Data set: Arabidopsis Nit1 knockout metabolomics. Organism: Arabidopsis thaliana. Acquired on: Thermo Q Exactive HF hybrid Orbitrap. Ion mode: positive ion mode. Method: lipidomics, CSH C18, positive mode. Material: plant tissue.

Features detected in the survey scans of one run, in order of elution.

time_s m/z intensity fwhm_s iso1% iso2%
353 748.5931 1.0e6 3 - -
353 170.1172 8.6e5 3 - -
353 723.5109 8.6e5 2 62 -
353 166.1114 8.4e5 3 - -
353 1126.0454 7.5e5 2 90 -
353 607.3918 6.9e5 2 51 -
353 731.4923 6.7e5 2 62 -
353 812.5805 6.0e5 5 45 -
353 304.2128 5.6e5 4 - -
353 687.4438 8.7e5 4 27 -
354 788.6176 1.2e6 5 - -
354 214.1013 1.3e6 7 - -
354 406.7942 7.2e5 4 78 -
355 686.4404 3.9e6 4 - -
355 131.1626 1.6e6 11 - -
355 856.6071 1.0e6 5 61 -
355 887.5681 1.4e6 3 61 23
355 800.6171 9.5e5 5 63 -
355 805.6115 8.2e5 2 51 -
356 503.4103 7.5e5 3 34 -
357 611.5566 7.7e5 5 - -
358 313.2742 2.7e6 4 18 -
358 577.5200 2.1e6 4 42 8
358 770.5710 2.1e6 4 50 15
358 339.2900 2.0e6 4 29 -
358 802.6416 1.8e6 4 53 15
358 629.5669 9.1e5 4 49 19
358 595.5303 8.5e5 4 - -
358 664.6040 6.9e5 4 45 9
358 612.5593 6.1e5 5 - -
358 163.1331 1.9e6 63 - -
358 214.1021 1.4e6 15 - -
358 795.5395 8.2e5 4 - -
358 214.1057 7.3e5 10 - -
359 865.5279 5.9e5 3 64 -
359 762.6021 1.9e6 4 - -
359 909.5389 1.5e6 4 82 35
359 131.1630 1.5e6 2 - -
359 596.5260 1.2e6 4 44 -
359 891.5280 7.0e5 3 86 32
361 812.6941 2.3e6 7 69 18
361 766.6537 1.1e6 3 52 21
361 763.6056 1.0e6 4 - -
361 475.4306 8.3e5 3 33 -
361 151.0756 7.3e5 3 - -
361 660.5583 6.9e5 3 53 -
361 324.2174 3.9e6 14 20 2
361 925.5377 1.3e6 3 69 38
361 206.0897 9.5e5 59 - -
361 301.1414 3.8e6 10 17 -
361 768.5788 2.7e6 3 49 -
361 413.2668 9.4e5 9 29 -
361 214.0744 5.9e5 29 - -
362 187.0578 6.0e5 14 - -
362 787.6022 5.9e5 3 - -
362 366.2645 1.4e6 14 - -
362 436.3426 1.0e6 13 - -
363 903.5649 3.0e6 4 65 21
363 812.5797 7.0e5 4 55 -
363 782.6464 2.1e6 7 61 -
363 300.1450 1.2e6 61 - -
363 765.6182 5.9e5 8 - -
363 228.1052 5.8e5 16 - -
364 214.0804 1.4e6 13 - -
365 767.6346 3.0e6 3 55 16
365 811.6735 1.0e6 7 - -
365 996.7171 7.0e5 3 55 76
365 887.7308 5.8e5 5 47 -
365 654.6046 4.3e6 3 48 11
365 681.6244 3.5e6 6 - -
365 236.1680 1.7e6 14 13 -
365 969.6501 1.6e6 3 53 15
365 814.6334 1.3e6 4 50 -
365 852.6495 1.3e6 3 57 17
365 810.5995 1.3e6 4 51 -
365 478.3900 8.5e5 11 38 -
365 964.6955 6.4e5 2 70 -
365 191.0706 6.3e5 5 - -
366 800.6253 5.4e6 4 53 14
366 187.0619 8.9e5 33 - -
366 341.3057 6.8e5 4 27 -
366 209.0811 6.7e5 8 - -
366 200.0741 8.1e5 33 - -
368 907.5343 2.5e6 2 64 30
368 856.6072 1.1e6 3 63 -
368 682.6279 8.7e5 6 - -
368 536.5774 1.1e6 2 39 -
370 1008.6825 1.0e6 5 90 45
370 304.2119 6.7e5 4 - -
370 878.5218 6.7e5 5 84 -
370 861.7744 6.4e5 4 - -
370 223.6324 4.7e6 5 16 -
370 223.3889 4.0e6 5 35 -
370 980.6481 3.4e6 5 81 46
370 223.6394 2.8e6 5 15 -
370 720.5544 2.4e6 7 44 -
370 994.6653 2.3e6 5 74 46
370 834.5317 6.6e5 5 34 -
371 953.6021 7.3e5 4 - -
371 927.0909 6.7e5 5 - -
